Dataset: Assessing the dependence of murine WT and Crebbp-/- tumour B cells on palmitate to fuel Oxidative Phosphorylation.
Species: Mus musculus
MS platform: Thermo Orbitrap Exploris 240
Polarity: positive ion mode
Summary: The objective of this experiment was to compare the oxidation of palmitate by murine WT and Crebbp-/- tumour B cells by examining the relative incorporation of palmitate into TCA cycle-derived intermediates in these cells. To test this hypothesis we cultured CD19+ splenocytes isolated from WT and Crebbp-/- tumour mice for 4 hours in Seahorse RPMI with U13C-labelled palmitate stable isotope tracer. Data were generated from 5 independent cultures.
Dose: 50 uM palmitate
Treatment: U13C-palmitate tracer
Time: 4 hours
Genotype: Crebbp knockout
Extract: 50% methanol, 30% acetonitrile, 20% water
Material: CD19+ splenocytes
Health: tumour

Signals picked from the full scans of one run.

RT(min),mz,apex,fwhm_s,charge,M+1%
0.08,171.113,3.3e6,4,-,-
0.10,95.061,1.1e6,8,-,-
0.18,104.071,1.8e6,8,-,-
0.18,175.123,1.2e6,8,-,-
0.22,100.076,5.2e6,5,-,-
0.29,100.076,5.4e6,11,-,-
0.36,112.087,1.7e6,22,-,-
0.43,100.076,4.8e6,4,-,-
0.43,175.123,1.2e6,16,-,-
0.46,100.076,5.2e6,6,-,-
0.47,85.076,1.4e6,4,-,-
0.49,95.061,1.2e6,9,-,-
0.55,100.076,5.1e6,8,-,-
0.65,171.113,3.5e6,35,-,-
0.65,112.087,1.6e6,25,-,-
0.66,95.061,1.2e6,10,-,-
0.76,212.095,3.3e7,40,-,-
0.76,100.076,5.4e6,14,-,-
0.83,104.071,2.0e6,9,-,-
0.91,175.123,1.2e6,14,-,-
0.95,85.076,1.5e6,4,-,-
0.95,103.087,1.1e6,4,-,-
0.98,171.113,3.5e6,14,-,-
0.99,104.071,2.2e6,9,-,-
1.06,175.123,1.2e6,4,-,-
1.07,95.061,1.2e6,19,-,-
1.09,100.076,4.9e6,6,-,-
1.12,175.123,1.3e6,20,-,-
1.13,100.076,5.5e6,8,-,-
1.13,104.071,2.6e6,15,-,-
1.15,212.095,5.7e7,27,-,-
1.15,171.113,4.3e6,26,-,-
1.15,194.085,1.7e6,20,1,10
1.18,766.560,3.7e6,6,1,45
1.20,836.544,8.6e6,7,1,53
1.20,788.544,3.5e6,7,1,44
1.20,812.544,2.4e6,7,1,57
1.20,876.560,1.8e6,7,1,49
1.20,840.576,1.7e6,7,1,52
1.20,808.513,1.4e6,8,1,46
1.20,762.528,1.3e6,7,1,41
1.23,84.286,2.6e6,3,-,-
1.23,774.544,2.6e6,13,1,59
1.24,654.332,2.5e7,10,1,39
1.24,638.337,1.5e7,12,1,39
1.24,764.523,6.2e6,15,1,52
1.24,750.544,4.8e6,16,1,47
1.24,740.523,3.9e6,17,1,46
1.24,790.539,3.8e6,15,1,55
1.24,752.560,3.7e6,17,1,51
1.24,766.540,3.3e6,17,1,52
1.24,776.560,3.1e6,15,1,50
1.24,621.311,2.9e6,11,1,37
1.24,637.306,2.6e6,11,1,41
1.24,778.576,1.9e6,15,1,57
1.24,726.545,1.5e6,16,1,52
1.24,72.704,1.3e6,8,-,-
1.26,748.528,9.6e6,14,1,44
1.26,548.301,3.7e6,15,1,37
1.26,724.528,2.4e6,16,-,-
1.26,830.570,2.0e6,13,1,59
1.26,716.523,2.0e6,17,-,-
1.26,84.397,1.8e6,5,-,-
1.26,804.554,1.5e6,14,-,-
1.27,808.586,3.4e7,15,1,53
1.27,783.573,2.9e7,15,-,-
1.27,806.570,2.1e7,15,1,52
1.27,834.602,7.4e6,15,1,58
1.27,792.591,7.1e6,15,1,53
1.27,818.606,6.9e6,15,1,57
1.27,832.586,6.8e6,15,1,52
1.27,768.555,6.6e6,19,1,50
1.27,792.555,5.0e6,15,1,47
1.27,780.555,4.6e6,13,1,57
1.27,799.627,4.5e6,15,-,-
1.27,837.620,2.5e6,15,-,-
1.27,384.772,2.4e6,13,2,51
1.27,754.576,2.3e6,16,1,54
1.27,531.274,2.1e6,14,1,35
1.27,827.658,1.8e6,15,-,-
1.27,81.395,1.7e6,5,-,-
1.27,89.843,1.6e6,14,-,-
1.27,256.850,1.5e6,13,-,-
1.27,87.064,1.4e6,15,-,-
1.29,822.622,4.3e6,12,1,30
1.29,824.639,4.3e6,15,-,-
1.29,391.284,3.2e6,15,1,23
1.29,802.656,1.2e6,16,-,-
1.30,828.662,3.1e6,16,1,43
1.30,772.586,1.4e6,16,1,46
1.32,798.623,1.4e7,15,-,-
1.32,770.607,4.8e6,16,1,47
1.32,730.539,3.9e6,14,1,51
1.32,742.540,2.1e6,15,-,-
1.32,792.693,1.7e6,17,1,50
1.33,758.570,9.2e7,15,1,46
1.33,782.570,5.9e7,15,-,-
1.33,784.586,4.4e7,16,1,52
1.33,786.601,4.0e7,17,1,50
1.33,810.602,2.7e7,16,1,49
1.33,794.607,1.3e7,16,1,51
1.33,768.591,9.4e6,15,1,49
1.33,774.623,8.4e6,15,1,28
1.33,706.539,7.6e6,15,1,39
1.33,756.555,7.2e6,15,1,45
1.33,84.286,4.4e6,14,-,-
1.33,826.655,4.3e6,16,-,-
1.33,718.575,4.3e6,17,1,43
1.33,836.617,4.3e6,15,-,-
1.33,772.623,4.1e6,18,1,73
1.33,742.637,3.7e6,20,1,53
1.33,800.640,3.4e6,16,1,34
1.33,797.623,3.0e6,17,-,-
1.33,86.952,2.9e6,15,-,-
1.33,84.621,2.7e6,18,1,7
1.33,87.176,2.2e6,16,-,-
1.33,84.397,2.1e6,6,-,-
1.33,81.395,2.0e6,11,-,-
1.33,87.400,2.0e6,17,-,-
1.33,718.540,1.9e6,17,1,49
1.33,825.643,1.7e6,13,-,-
1.33,422.348,1.6e6,16,1,29
1.33,796.585,1.5e6,18,1,65
1.33,704.523,1.4e6,15,1,51
1.33,90.067,1.3e6,15,-,-
1.33,722.592,1.3e6,15,1,30
1.35,760.585,1.1e8,18,1,50
1.35,732.554,4.0e7,16,1,46
1.35,746.607,2.7e7,19,1,46
1.35,734.571,1.6e7,18,1,45
1.35,776.640,1.4e7,17,1,33
1.35,766.677,8.7e6,17,1,11
1.35,744.591,7.6e6,16,1,52
1.35,750.624,7.1e6,17,1,32
1.35,100.076,5.5e6,12,-,-
1.35,84.510,5.4e6,9,1,3
1.35,764.661,4.2e6,15,-,-
1.35,744.556,2.7e6,19,1,55
1.35,794.699,2.3e6,15,-,-
1.35,735.683,1.8e6,17,-,-
1.35,780.594,1.6e6,21,-,-
1.35,82.956,1.3e6,15,-,-
1.35,762.660,1.2e6,19,-,-
1.35,763.659,1.2e6,14,-,-
1.35,355.284,1.1e6,15,1,23
1.36,703.575,9.8e6,18,1,47
1.36,765.675,2.1e6,17,-,-
1.36,838.633,1.9e6,19,1,52
1.36,390.322,1.8e6,12,1,23
1.36,736.640,1.6e6,15,1,19
1.38,432.238,7.4e7,14,1,27
1.38,415.212,6.3e7,14,-,-
1.38,281.138,2.2e6,14,1,18
1.38,812.674,1.6e6,20,-,-
1.38,119.085,1.4e6,13,-,-
1.38,719.629,1.4e6,16,1,41
1.38,720.555,1.3e6,15,-,-
1.39,715.609,6.9e6,18,1,24
1.39,685.578,4.4e6,16,-,-
1.39,713.609,3.8e6,17,-,-
1.39,813.685,2.4e6,20,1,64
1.39,243.183,1.4e6,9,2,32
1.39,770.502,1.3e6,13,1,54
1.39,460.270,1.2e6,16,-,-
1.42,416.215,1.7e7,14,1,14
1.42,100.076,5.5e6,19,-,-
1.44,686.574,1.6e7,16,1,43
1.44,714.605,1.5e7,18,-,-
1.44,228.196,1.8e6,13,1,17
1.45,811.669,2.6e6,20,-,-
1.47,163.133,1.2e6,7,-,-
1.50,524.371,2.6e7,11,1,30
1.50,400.342,5.5e6,9,1,24
1.50,522.356,2.9e6,9,1,30
1.51,496.340,4.0e7,9,1,27
1.51,510.356,2.4e6,9,1,27
1.51,416.396,1.7e6,11,-,-
1.51,482.361,1.6e6,9,1,25
1.53,372.311,1.2e6,7,1,23
1.55,344.228,1.1e6,5,-,-
1.56,239.139,2.2e6,5,1,14
1.56,185.128,1.5e6,21,-,-
1.56,165.112,1.3e6,4,-,-
1.56,343.296,1.2e6,5,-,-
1.58,104.071,5.5e6,4,-,-
1.58,114.091,4.8e6,19,-,-
1.58,228.123,1.1e6,4,-,-
1.59,185.097,3.3e6,6,1,11
1.59,192.159,1.1e6,8,-,-
1.61,171.113,1.4e7,13,1,9
1.62,194.085,3.3e6,5,-,-
1.62,190.107,1.2e6,15,1,12
1.64,234.077,8.0e6,5,-,-
1.64,104.071,7.2e6,16,1,5
1.64,214.091,6.4e6,5,-,-
1.64,194.118,2.7e6,22,-,-
1.64,186.124,1.4e6,18,-,-
1.64,220.118,1.2e6,6,1,13
1.64,212.100,1.1e6,15,-,-
1.65,118.086,1.4e6,64,-,-
1.71,212.095,1.4e8,22,1,8
1.71,369.352,3.4e6,15,1,26
1.71,194.085,3.3e6,17,1,8
1.71,112.087,3.0e6,11,1,6
1.71,95.061,2.1e6,25,-,-
1.74,315.159,1.2e6,18,-,-
1.76,234.077,9.2e6,21,1,7
1.76,423.183,3.2e6,28,1,15
1.76,172.097,1.2e6,24,1,10
1.78,445.165,3.2e6,15,1,14
1.78,656.253,1.5e6,16,1,24
1.91,185.128,1.4e6,17,-,-
2.00,123.055,1.2e6,5,-,-
2.11,100.076,5.4e6,6,-,-
2.24,100.076,5.5e6,4,-,-
2.44,175.123,2.8e6,8,-,-
2.47,85.076,2.4e6,5,-,-
2.51,100.076,6.1e6,25,-,-
2.51,98.071,2.6e6,4,-,-
2.51,101.071,1.3e6,4,-,-
2.51,103.087,1.3e6,8,-,-
2.54,150.128,1.7e6,17,-,-
2.56,161.107,1.3e7,10,1,12
2.56,175.123,5.0e6,9,1,12
2.56,703.575,2.4e6,15,1,42
2.56,400.244,1.7e6,47,-,-
2.58,147.092,7.4e6,9,1,10
2.58,136.112,2.0e6,16,1,11
2.58,108.081,2.0e6,12,1,8
2.58,164.143,1.9e6,20,-,-
2.59,85.076,5.9e6,3,-,-
2.59,122.097,4.4e6,15,1,8
2.59,98.071,2.6e6,3,-,-
2.59,103.087,1.1e6,4,-,-
2.61,496.340,4.2e7,4,1,27
2.61,524.371,2.5e7,4,1,28
2.61,400.342,3.0e6,5,1,24
2.61,522.356,2.4e6,4,1,29
2.61,510.356,2.1e6,4,1,26
2.61,482.324,1.6e6,4,1,27
2.61,482.361,1.6e6,3,1,31
2.61,302.305,1.5e6,4,-,-
2.61,151.097,1.4e6,4,-,-
2.62,298.097,1.1e7,3,1,12
2.62,239.139,5.1e6,5,1,13
2.62,326.378,5.1e6,4,1,24
2.62,228.123,2.9e6,4,1,11
2.62,96.045,2.0e6,3,-,-
2.62,187.108,1.3e6,4,-,-
2.62,260.186,1.3e6,3,-,-
2.62,262.144,1.1e6,3,-,-
2.64,171.113,4.0e6,9,-,-
2.65,104.071,3.1e6,5,-,-
2.65,112.087,1.9e6,5,-,-
2.67,95.061,1.5e6,6,-,-
2.71,100.076,4.6e6,6,-,-
2.71,175.123,1.2e6,5,-,-
2.73,85.076,2.6e6,6,-,-
2.73,103.087,1.6e6,7,-,-
2.73,98.071,1.6e6,6,-,-
2.78,175.123,1.3e6,9,-,-
2.82,95.061,1.5e6,7,-,-
2.84,112.087,2.2e6,67,-,-
2.84,85.076,1.5e6,4,-,-
2.85,104.071,3.0e6,7,-,-
2.89,171.113,3.1e6,7,-,-
2.89,304.300,1.4e6,19,-,-
2.90,100.076,5.3e6,16,-,-
2.96,234.077,3.3e6,173,-,-
2.96,220.118,1.6e6,11,1,11
2.96,175.123,1.3e6,14,-,-
2.99,85.076,1.4e6,4,-,-
3.09,100.076,5.5e6,9,-,-
3.12,268.104,1.2e6,10,1,11
3.15,85.076,1.3e6,4,-,-
3.17,171.113,3.1e6,15,-,-
3.17,214.091,2.0e6,37,-,-
3.20,175.123,1.3e6,6,-,-
3.21,100.076,5.1e6,7,-,-
3.24,104.071,3.0e6,4,-,-
3.27,175.123,1.3e6,4,-,-
3.34,212.095,4.7e7,49,-,-
3.34,171.113,3.8e6,10,-,-
3.34,104.071,3.6e6,10,-,-
3.34,95.061,1.2e6,20,-,-
3.38,85.076,1.1e6,3,-,-
3.48,171.113,3.4e6,11,-,-
3.48,175.123,1.3e6,16,-,-
3.51,100.076,5.8e6,12,-,-
3.51,104.071,3.2e6,13,-,-
3.51,218.139,2.7e6,8,-,-
3.52,219.142,1.1e6,12,-,-
3.63,171.113,3.5e6,6,-,-
3.65,166.086,5.5e6,7,1,9
3.66,104.071,3.2e6,4,-,-
3.73,171.113,3.3e6,4,-,-
3.74,100.076,5.5e6,9,-,-
3.77,100.076,5.4e6,6,-,-
3.79,239.106,1.4e6,10,-,-
3.82,100.076,5.3e6,6,-,-
3.82,85.076,1.6e6,4,-,-
3.88,171.113,3.4e6,9,-,-
3.88,104.071,3.2e6,14,-,-
3.91,85.076,1.3e6,7,-,-
4.01,104.071,3.3e6,11,-,-
4.04,100.076,5.6e6,18,-,-
4.07,239.106,8.6e6,12,1,9
4.07,450.194,2.3e6,15,1,16
4.07,85.076,1.8e6,6,-,-
4.09,175.123,1.3e6,11,-,-
4.18,100.076,5.5e6,15,-,-
4.23,104.071,3.1e6,8,-,-
4.23,175.123,1.3e6,11,-,-
4.26,112.087,1.6e6,13,-,-
4.29,132.102,9.1e6,6,1,7
4.29,118.086,6.0e6,4,-,-
4.29,171.113,3.6e6,18,-,-
4.30,214.091,2.1e6,70,-,-
4.36,161.107,2.5e6,118,-,-
4.38,100.076,5.3e6,8,-,-
4.38,112.087,1.7e6,11,-,-
4.41,95.061,1.2e6,43,-,-
4.44,214.091,1.8e6,9,1,8
4.46,100.076,6.0e6,7,-,-
4.46,175.123,1.4e6,12,-,-
4.47,204.123,6.0e7,7,-,-
4.47,118.086,1.7e7,5,-,-
4.47,104.071,3.2e6,7,-,-
4.50,118.086,1.9e7,4,-,-
4.52,85.076,5.5e6,4,-,-
4.52,103.087,3.2e6,4,-,-
4.52,98.071,2.1e6,4,-,-
4.54,204.123,6.6e7,9,1,10
4.55,119.090,1.3e6,7,-,-
4.58,85.076,3.0e6,5,-,-
4.58,103.087,1.8e6,5,-,-
4.60,118.086,4.3e7,7,-,-
4.63,100.076,5.4e6,11,-,-
4.64,118.086,6.4e7,11,1,0
4.68,85.076,1.9e6,4,-,-
4.68,103.087,1.4e6,4,-,-
4.71,118.086,6.4e7,8,1,5
4.71,132.102,9.2e6,7,1,8
4.71,104.071,3.1e6,4,-,-
4.71,86.097,2.0e6,9,1,5
4.74,132.102,9.4e6,13,1,7
4.75,85.076,3.0e6,4,-,-
4.75,103.087,2.0e6,4,-,-
4.75,98.071,1.9e6,4,-,-
4.77,212.095,4.6e7,107,-,-
4.77,171.113,3.9e6,29,-,-
4.77,104.071,3.5e6,6,-,-
4.77,214.091,2.1e6,22,-,-
4.77,112.087,2.1e6,25,-,-
4.77,95.061,1.3e6,12,-,-
4.78,100.076,5.1e6,7,-,-
4.82,132.102,6.4e6,6,-,-
4.85,175.123,1.2e6,8,-,-
4.86,95.061,1.2e6,4,-,-
4.91,118.086,5.9e6,5,-,-
4.91,100.076,5.3e6,13,-,-
4.92,150.058,3.9e6,13,1,5
4.97,175.123,1.2e6,7,-,-
4.99,104.071,3.6e6,7,-,-
5.03,248.149,3.7e6,16,1,13
5.05,252.163,2.4e6,16,-,-
5.08,104.071,4.0e6,7,-,-
5.08,95.061,1.4e6,19,-,-
5.13,85.076,1.3e6,4,-,-
5.16,171.113,4.3e6,18,-,-
5.16,112.087,1.9e6,5,-,-
5.16,188.071,1.8e6,6,-,-
5.19,104.071,3.9e6,4,-,-
5.21,100.076,5.1e6,6,-,-
5.21,205.097,2.7e6,12,1,11
5.21,188.071,2.0e6,9,1,12
5.24,100.076,5.2e6,12,-,-
5.24,104.071,4.1e6,5,-,-
5.27,171.113,4.8e6,10,-,-
5.27,95.061,1.4e6,9,-,-
5.27,194.085,1.1e6,43,-,-
5.28,112.087,2.1e6,10,-,-
5.42,212.095,5.0e7,21,-,-
5.42,171.113,4.9e6,11,-,-
5.44,100.076,5.2e6,9,-,-
5.49,194.085,1.2e6,10,-,-
5.50,104.071,4.8e6,6,1,5
5.55,104.071,5.2e6,5,1,5
5.55,112.087,2.4e6,12,-,-
5.55,95.061,1.8e6,12,1,6
5.55,204.123,1.2e6,4,-,-
5.56,126.137,5.2e6,8,-,-
5.56,234.077,3.4e6,50,-,-
5.61,423.183,2.7e6,201,-,-
5.63,100.076,5.4e6,9,-,-
5.64,104.071,4.5e6,11,-,-
5.67,80.131,3.9e6,5,-,-
5.70,194.085,2.1e6,6,1,9
5.70,98.071,1.7e6,4,-,-
5.70,85.076,1.3e6,5,-,-
